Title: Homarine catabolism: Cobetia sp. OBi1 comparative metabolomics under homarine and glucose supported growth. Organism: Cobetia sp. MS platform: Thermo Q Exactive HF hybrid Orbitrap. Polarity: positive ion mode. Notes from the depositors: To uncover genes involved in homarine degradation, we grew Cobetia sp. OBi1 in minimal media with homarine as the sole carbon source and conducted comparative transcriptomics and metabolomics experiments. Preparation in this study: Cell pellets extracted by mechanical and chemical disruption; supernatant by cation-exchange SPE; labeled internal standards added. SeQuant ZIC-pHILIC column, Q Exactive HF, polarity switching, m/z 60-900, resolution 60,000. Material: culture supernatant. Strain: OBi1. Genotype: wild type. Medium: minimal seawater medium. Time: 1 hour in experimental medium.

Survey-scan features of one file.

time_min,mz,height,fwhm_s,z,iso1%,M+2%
3.05,222.067,1.9e4,5,-,-,-
3.06,131.076,9.0e4,17,-,-,-
3.06,275.118,6.1e4,46,-,-,-
3.06,323.057,3.3e4,11,-,-,-
3.06,193.134,3.0e4,19,-,-,-
3.08,75.101,1.8e5,6,-,-,-
3.08,178.058,3.5e4,27,-,-,-
3.08,253.061,2.8e4,8,-,-,-
3.08,177.114,2.5e4,16,-,-,-
3.09,360.146,2.3e4,15,-,-,-
3.09,203.102,2.1e4,13,-,-,-
3.11,181.015,3.6e4,23,-,-,-
3.11,244.191,2.9e4,27,-,-,-
3.11,174.149,2.6e4,12,-,-,-
3.11,472.177,2.1e4,14,-,-,-
3.11,150.092,2.0e4,7,-,-,-
3.12,357.989,3.3e4,102,-,-,-
3.12,153.102,2.2e4,10,-,-,-
3.14,124.076,8.1e4,53,-,-,-
3.14,156.066,4.0e4,29,-,-,-
3.14,176.001,3.2e4,10,-,-,-
3.14,220.170,2.7e4,16,-,-,-
3.14,187.144,2.7e4,27,-,-,-
3.15,198.113,2.9e4,20,-,-,-
3.15,204.124,2.7e4,28,-,-,-
3.17,243.171,3.7e4,53,-,-,-
3.17,216.124,2.6e4,22,-,-,-
3.17,384.403,2.4e4,7,-,-,-
3.18,202.108,3.3e4,80,-,-,-
3.18,251.985,2.2e4,16,-,-,-
3.18,154.123,2.1e4,27,-,-,-
3.18,100.087,2.0e4,14,-,-,-
3.18,300.202,1.9e4,8,-,-,-
3.20,75.101,1.9e5,8,-,-,-
3.20,460.270,5.1e4,75,-,-,-
3.20,186.197,3.4e4,58,-,-,-
3.20,243.207,3.0e4,17,-,-,-
3.20,202.050,2.6e4,6,-,-,-
3.20,339.089,2.1e4,9,-,-,-
3.20,149.060,2.1e4,12,-,-,-
3.20,172.040,2.0e4,7,-,-,-
3.21,169.097,2.8e4,37,-,-,-
3.21,68.050,2.8e4,48,-,-,-
3.21,140.127,2.7e4,20,-,-,-
3.21,203.139,2.7e4,6,-,-,-
3.21,323.057,2.6e4,15,-,-,-
3.21,180.029,2.5e4,10,-,-,-
3.23,273.254,3.7e4,94,-,-,-
3.23,97.085,2.9e4,12,-,-,-
3.23,188.046,2.8e4,7,-,-,-
3.25,84.058,3.1e4,41,-,-,-
3.25,188.092,2.5e4,21,-,-,-
3.25,128.954,2.3e4,6,-,-,-
3.25,183.102,2.2e4,9,-,-,-
3.25,109.102,2.1e4,5,-,-,-
3.26,230.093,2.5e4,22,-,-,-
3.26,242.045,2.5e4,7,-,-,-
3.28,186.066,1.1e5,35,-,-,-
3.28,171.056,5.5e4,25,-,-,-
3.28,134.081,4.1e4,25,-,-,-
3.28,134.118,2.1e4,7,-,-,-
3.31,221.941,3.6e4,17,-,-,-
3.31,312.041,2.5e4,12,-,-,-
3.32,116.071,1.6e5,5,-,-,-
3.32,125.037,5.1e4,28,-,-,-
3.32,663.455,2.5e4,7,-,-,-
3.34,369.135,1.0e5,45,-,-,-
3.34,107.061,7.4e4,16,-,-,-
3.34,86.097,5.3e4,57,-,-,-
3.34,136.087,4.2e4,43,-,-,-
3.34,126.078,4.1e4,23,-,-,-
3.34,134.097,4.0e4,23,-,-,-
3.34,120.081,3.9e4,16,-,-,-
3.34,173.955,2.9e4,15,-,-,-
3.34,240.066,2.8e4,17,-,-,-
3.34,150.092,2.4e4,25,-,-,-
3.34,114.055,2.0e4,5,-,-,-
3.35,75.101,1.9e5,127,-,-,-
3.35,96.056,1.0e5,11,-,-,-
3.35,113.071,9.1e4,45,-,-,-
3.35,84.056,6.3e4,24,-,-,-
3.35,144.081,4.6e4,13,-,-,-
3.35,216.096,3.6e4,109,-,-,-
3.35,113.046,3.4e4,19,-,-,-
3.35,153.077,2.6e4,14,-,-,-
3.35,150.128,2.5e4,9,-,-,-
3.35,136.062,2.5e4,4,-,-,-
3.35,168.139,2.4e4,8,-,-,-
3.35,141.102,2.3e4,8,-,-,-
3.35,332.186,2.3e4,16,-,-,-
3.35,121.029,2.2e4,19,-,-,-
3.35,227.212,2.0e4,25,-,-,-
3.35,135.067,2.0e4,7,-,-,-
3.37,382.130,1.7e5,110,-,-,-
3.37,148.051,1.6e5,32,-,-,-
3.37,121.059,8.0e4,25,-,-,-
3.37,153.066,5.0e4,48,-,-,-
3.37,200.071,4.4e4,28,-,-,-
3.37,128.082,3.2e4,47,-,-,-
3.37,115.051,2.9e4,16,-,-,-
3.37,70.041,2.8e4,15,-,-,-
3.37,273.127,2.8e4,51,-,-,-
3.37,220.170,2.7e4,26,-,-,-
3.37,213.160,2.3e4,16,-,-,-
3.37,203.101,2.0e4,8,-,-,-
3.38,132.003,9.1e4,24,-,-,-
3.38,93.045,5.5e4,82,-,-,-
3.38,121.051,5.3e4,24,-,-,-
3.38,136.076,3.6e4,33,-,-,-
3.38,247.166,3.2e4,66,-,-,-
3.38,149.071,2.9e4,16,-,-,-
3.38,208.170,2.7e4,27,-,-,-
3.38,175.953,2.5e4,8,-,-,-
3.38,216.124,2.4e4,16,-,-,-
3.38,152.107,1.9e4,10,-,-,-
3.40,233.056,6.6e4,27,-,-,-
3.40,122.060,5.2e4,29,-,-,-
3.40,136.051,3.8e4,42,-,-,-
3.40,79.042,2.8e4,19,-,-,-
3.40,127.062,2.7e4,19,-,-,-
3.40,339.088,2.2e4,10,-,-,-
3.40,164.082,2.0e4,7,-,-,-
3.41,196.108,8.5e4,5,-,-,-
3.41,121.053,4.7e4,23,-,-,-
3.41,151.050,3.7e4,24,-,-,-
3.41,203.140,2.7e4,17,-,-,-
3.41,244.191,2.7e4,15,-,-,-
3.41,189.114,2.6e4,45,-,-,-
3.41,139.076,1.9e4,7,-,-,-
3.43,217.089,3.5e4,35,-,-,-
3.43,219.048,3.2e4,5,-,-,-
3.43,112.040,3.0e4,31,-,-,-
3.43,117.066,2.5e4,27,-,-,-
3.43,431.385,2.4e4,8,-,-,-
3.43,536.166,2.3e4,12,-,-,-
3.44,227.412,2.5e4,16,-,-,-
3.44,207.124,2.4e4,25,-,-,-
3.44,228.123,2.4e4,9,-,-,-
3.44,213.077,2.1e4,6,-,-,-
3.46,153.102,2.9e4,10,-,-,-
3.46,159.031,2.6e4,26,-,-,-
3.46,164.107,2.0e4,7,-,-,-
3.47,354.099,1.8e5,129,-,-,-
3.47,135.056,1.3e5,21,-,-,-
3.47,134.060,9.5e4,19,-,-,-
3.47,141.066,5.6e4,30,-,-,-
3.47,388.212,4.4e4,46,-,-,-
3.47,342.108,4.1e4,109,-,-,-
3.47,472.177,3.8e4,68,-,-,-
3.47,226.054,3.5e4,30,-,-,-
3.47,257.153,2.8e4,32,-,-,-
3.47,114.067,2.2e4,8,-,-,-
3.47,297.042,2.1e4,7,-,-,-
3.47,226.129,2.0e4,9,-,-,-
3.49,108.045,3.9e4,30,-,-,-
3.49,198.149,3.3e4,67,-,-,-
3.49,230.093,3.3e4,7,-,-,-
3.49,282.031,2.1e4,8,-,-,-
3.52,126.055,1.4e5,22,-,-,-
3.52,224.100,4.5e4,144,-,-,-
3.52,511.069,3.9e4,88,-,-,-
3.52,238.062,2.4e4,16,-,-,-
3.52,265.061,2.3e4,14,-,-,-
3.52,253.061,2.2e4,6,-,-,-
3.52,230.056,2.0e4,7,-,-,-
3.52,406.042,1.8e4,18,-,-,-
3.53,708.512,5.0e4,117,-,-,-
3.53,186.197,3.2e4,41,-,-,-
3.53,133.076,2.1e4,7,-,-,-
3.55,209.103,3.9e4,33,-,-,-
3.55,278.066,3.1e4,59,-,-,-
3.55,261.121,2.6e4,16,-,-,-
3.55,193.134,2.1e4,7,-,-,-
3.55,89.060,1.9e4,15,-,-,-
3.55,149.060,1.8e4,16,-,-,-
3.57,133.134,2.0e4,10,-,-,-
3.58,243.207,2.3e4,22,-,-,-
3.60,94.041,2.7e4,9,-,-,-
3.60,259.166,2.4e4,6,-,-,-
3.61,230.045,1.0e5,27,-,-,-
3.61,112.051,7.9e4,26,-,-,-
3.61,109.102,3.3e4,26,-,-,-
3.61,117.068,2.9e4,8,-,-,-
3.61,420.215,2.4e4,6,-,-,-
3.63,680.481,4.0e4,68,-,-,-
3.63,102.056,3.4e4,42,-,-,-
3.63,663.454,2.8e4,9,-,-,-
3.63,179.045,2.2e4,14,-,-,-
3.63,155.154,2.0e4,5,-,-,-
3.64,109.077,1.9e5,21,-,-,-
3.64,75.056,1.5e5,37,-,-,-
3.64,195.088,2.8e4,30,-,-,-
3.64,407.050,2.6e4,16,-,-,-
3.66,114.067,2.2e4,14,-,-,-
3.67,186.186,3.5e4,58,-,-,-
3.67,203.082,3.2e4,28,-,-,-
3.67,202.050,2.9e4,31,-,-,-
3.67,279.020,2.8e4,8,-,-,-
3.67,338.093,2.5e4,19,-,-,-
3.69,138.066,5.2e4,106,-,-,-
3.69,424.104,2.7e4,16,-,-,-
3.69,126.128,2.3e4,6,-,-,-
3.69,199.108,2.2e4,7,-,-,-
3.69,217.069,1.8e4,6,-,-,-
3.70,84.045,4.6e4,27,-,-,-
3.70,206.045,3.5e4,16,-,-,-
3.70,229.073,2.5e4,15,-,-,-
3.70,188.046,2.3e4,22,-,-,-
3.72,366.052,1.7e5,20,-,-,-
3.72,411.109,1.1e5,22,-,-,-
3.72,140.082,8.7e4,24,-,-,-
3.72,112.087,7.6e4,94,-,-,-
3.72,122.072,6.9e4,29,-,-,-
3.72,188.071,6.1e4,22,-,-,-
3.72,231.134,4.2e4,13,-,-,-
3.72,239.966,3.6e4,12,-,-,-
3.72,241.964,3.6e4,10,-,-,-
3.72,167.093,3.2e4,57,-,-,-
3.72,282.031,2.7e4,10,-,-,-
3.72,453.406,2.7e4,8,-,-,-
3.72,175.098,2.6e4,8,-,-,-
3.72,181.015,2.4e4,12,-,-,-
3.72,159.077,2.3e4,5,-,-,-
3.72,141.102,2.2e4,7,-,-,-
3.72,167.107,2.0e4,7,-,-,-
3.73,99.068,1.3e5,19,-,-,-
3.73,164.034,7.4e4,17,-,-,-
3.73,213.094,2.1e4,16,-,-,-
3.75,145.097,9.9e4,27,-,-,-
3.75,216.124,3.0e4,6,-,-,-
3.75,77.039,2.5e4,14,-,-,-
3.76,162.066,1.2e5,53,-,-,-
3.76,118.075,4.3e4,21,-,-,-
3.76,156.085,3.8e4,35,-,-,-
3.76,117.068,3.6e4,5,-,-,-
3.76,145.040,3.5e4,27,-,-,-
3.76,227.413,3.0e4,12,-,-,-
3.76,227.212,2.7e4,10,-,-,-
3.76,231.145,2.7e4,16,-,-,-
3.76,215.089,2.5e4,7,-,-,-
3.76,251.985,2.5e4,31,-,-,-
3.76,371.093,2.3e4,8,-,-,-
3.76,169.097,2.2e4,4,-,-,-
3.76,187.062,2.2e4,12,-,-,-
3.78,111.045,4.7e4,25,-,-,-
3.78,242.045,4.4e4,11,-,-,-
3.78,188.966,3.8e4,11,-,-,-
3.78,234.040,3.6e4,7,-,-,-
3.78,210.197,3.2e4,61,-,-,-
3.78,129.075,2.5e4,21,-,-,-
3.79,172.040,3.5e4,52,-,-,-
3.79,192.066,3.2e4,10,-,-,-
3.79,265.061,2.5e4,17,-,-,-
3.79,406.042,2.2e4,8,-,-,-
3.79,127.062,2.0e4,7,-,-,-
3.81,339.182,6.0e4,109,-,-,-
3.81,227.411,3.1e4,15,-,-,-
3.81,198.149,2.6e4,12,-,-,-
3.82,105.045,7.8e4,11,-,-,-
3.82,168.139,3.4e4,20,-,-,-
3.82,171.138,3.2e4,15,-,-,-
3.82,190.964,2.8e4,16,-,-,-
3.82,205.061,2.8e4,70,-,-,-
3.82,261.122,2.7e4,6,-,-,-
3.82,207.040,2.6e4,9,-,-,-
3.82,179.064,2.1e4,14,-,-,-
3.84,103.087,4.2e4,47,-,-,-
3.84,133.076,3.3e4,20,-,-,-
3.84,431.385,3.1e4,20,-,-,-
3.85,172.097,1.7e5,27,-,-,-
3.85,136.040,1.3e5,23,-,-,-
3.85,371.327,3.7e4,35,-,-,-
3.85,259.166,3.5e4,58,-,-,-
3.85,137.108,3.5e4,128,-,-,-
3.85,189.114,3.1e4,17,-,-,-
3.85,198.113,2.5e4,27,-,-,-
3.85,316.285,2.5e4,19,-,-,-
3.85,294.207,2.2e4,12,-,-,-
3.87,126.103,3.3e4,67,-,-,-
3.87,208.170,2.6e4,21,-,-,-
3.89,118.123,7.1e4,35,-,-,-
3.89,216.033,5.2e4,17,-,-,-
3.89,258.280,4.0e4,49,-,-,-
3.89,113.046,3.0e4,17,-,-,-
3.89,218.150,2.8e4,17,-,-,-
3.89,279.020,2.6e4,6,-,-,-
3.89,201.066,2.5e4,26,-,-,-
3.89,89.060,2.5e4,5,-,-,-
3.89,286.213,2.5e4,49,-,-,-
3.89,197.173,1.9e4,9,-,-,-
3.90,105.045,6.7e4,5,-,-,-
3.90,294.952,2.6e4,6,-,-,-
3.90,318.301,2.2e4,15,-,-,-
3.90,203.101,2.0e4,5,-,-,-
3.90,199.108,2.0e4,10,-,-,-
3.92,249.103,5.7e4,73,-,-,-
3.92,78.035,4.2e4,25,-,-,-
3.92,152.107,2.3e4,13,-,-,-
3.92,329.149,2.2e4,13,-,-,-
3.93,230.248,1.9e5,25,1,17,-
3.93,82.066,7.4e4,37,-,-,-
3.93,163.059,3.8e4,20,-,-,-
3.93,128.082,3.2e4,12,-,-,-
3.93,140.071,3.1e4,19,-,-,-
3.93,343.155,2.9e4,36,-,-,-
3.93,227.212,2.6e4,16,-,-,-
3.93,88.051,2.6e4,53,-,-,-
3.93,111.081,2.5e4,12,-,-,-
3.93,169.097,2.4e4,16,-,-,-
3.93,184.134,2.3e4,13,-,-,-
3.93,159.077,2.3e4,8,-,-,-
3.95,137.071,1.9e5,31,-,-,-
3.95,340.084,7.1e4,51,-,-,-
3.95,244.264,5.1e4,26,-,-,-
3.95,155.118,3.1e4,16,-,-,-
3.95,84.058,3.1e4,78,-,-,-
3.95,157.123,3.0e4,6,-,-,-
3.95,154.123,2.8e4,6,-,-,-
3.95,226.054,2.6e4,13,-,-,-
3.95,186.149,2.3e4,7,-,-,-
3.96,106.042,7.0e4,6,-,-,-
3.96,396.062,4.4e4,16,-,-,-
3.96,144.175,3.5e4,16,-,-,-
3.98,315.301,9.1e4,26,-,-,-
3.98,129.066,5.6e4,28,-,-,-
3.98,384.180,3.4e4,16,-,-,-
3.98,140.046,3.0e4,15,-,-,-
3.98,371.093,2.5e4,18,-,-,-
3.98,149.060,2.4e4,14,-,-,-
3.99,158.154,6.4e4,53,-,-,-
3.99,212.212,3.9e4,70,-,-,-
3.99,160.134,3.3e4,10,-,-,-
3.99,170.027,2.7e4,10,-,-,-
3.99,175.051,2.3e4,6,-,-,-
3.99,398.994,2.2e4,10,-,-,-
4.01,441.120,3.4e4,14,-,-,-
4.01,102.056,2.2e4,11,-,-,-
4.02,88.040,1.2e5,25,-,-,-
4.04,208.101,1.4e5,15,-,-,-
4.04,105.045,7.0e4,7,-,-,-
4.04,216.124,2.5e4,15,-,-,-
4.04,139.076,2.3e4,16,-,-,-
4.05,147.085,1.6e5,25,-,-,-
4.05,203.082,3.1e4,16,-,-,-
4.05,141.984,2.5e4,7,-,-,-
4.05,100.040,2.3e4,6,-,-,-
4.05,189.124,2.0e4,12,-,-,-
4.07,240.077,3.8e4,119,-,-,-
4.07,253.158,2.7e4,5,-,-,-
4.07,206.045,2.6e4,14,-,-,-
4.07,181.015,2.4e4,14,-,-,-
4.07,521.170,2.3e4,6,-,-,-
4.07,137.096,2.0e4,11,-,-,-
4.07,272.259,1.8e4,8,-,-,-
4.08,167.107,2.1e4,16,-,-,-
4.10,279.124,5.8e4,25,-,-,-
4.10,334.311,3.1e4,6,-,-,-
4.10,709.516,2.7e4,50,-,-,-
4.10,228.123,2.1e4,12,-,-,-
4.11,180.066,4.3e4,27,-,-,-
4.11,407.050,2.5e4,10,-,-,-
4.11,136.062,2.3e4,9,-,-,-
4.11,123.941,2.2e4,8,-,-,-
4.13,122.024,1.2e5,25,-,-,-
4.13,180.109,6.3e4,43,-,-,-
4.13,314.147,3.7e4,8,-,-,-
4.13,238.061,2.6e4,33,-,-,-
4.13,298.163,2.5e4,8,-,-,-
4.13,127.062,2.0e4,10,-,-,-
4.14,207.124,2.4e4,26,-,-,-
4.14,256.166,2.1e4,14,-,-,-
4.16,172.133,4.0e4,52,-,-,-
4.16,370.201,3.8e4,12,-,-,-
4.16,135.077,2.3e4,15,-,-,-
4.16,121.029,2.0e4,6,-,-,-
4.17,358.234,2.8e4,6,-,-,-
4.17,384.359,2.4e4,24,-,-,-
4.17,147.081,2.0e4,11,-,-,-
4.19,105.045,7.2e4,20,-,-,-
4.19,71.069,3.7e4,16,-,-,-
4.19,286.118,3.3e4,10,-,-,-
4.19,208.170,2.7e4,22,-,-,-
4.19,244.118,2.3e4,8,-,-,-
4.19,428.276,2.2e4,22,-,-,-
4.20,115.087,7.6e4,19,-,-,-
4.20,187.062,6.1e4,25,-,-,-
4.20,381.275,5.5e4,11,-,-,-
4.20,382.083,2.9e4,8,-,-,-
4.20,233.056,2.7e4,23,-,-,-
4.20,198.149,2.7e4,10,-,-,-
4.20,318.301,2.7e4,7,-,-,-
4.20,164.067,2.6e4,9,-,-,-
4.20,103.087,2.6e4,7,-,-,-
4.22,131.163,8.1e4,130,-,-,-
4.22,299.164,3.9e4,11,-,-,-
4.22,88.291,3.7e4,8,-,-,-
4.22,227.409,3.6e4,25,-,-,-
4.22,562.366,3.4e4,15,-,-,-
4.22,87.862,3.3e4,11,-,-,-
4.22,203.101,2.6e4,14,-,-,-
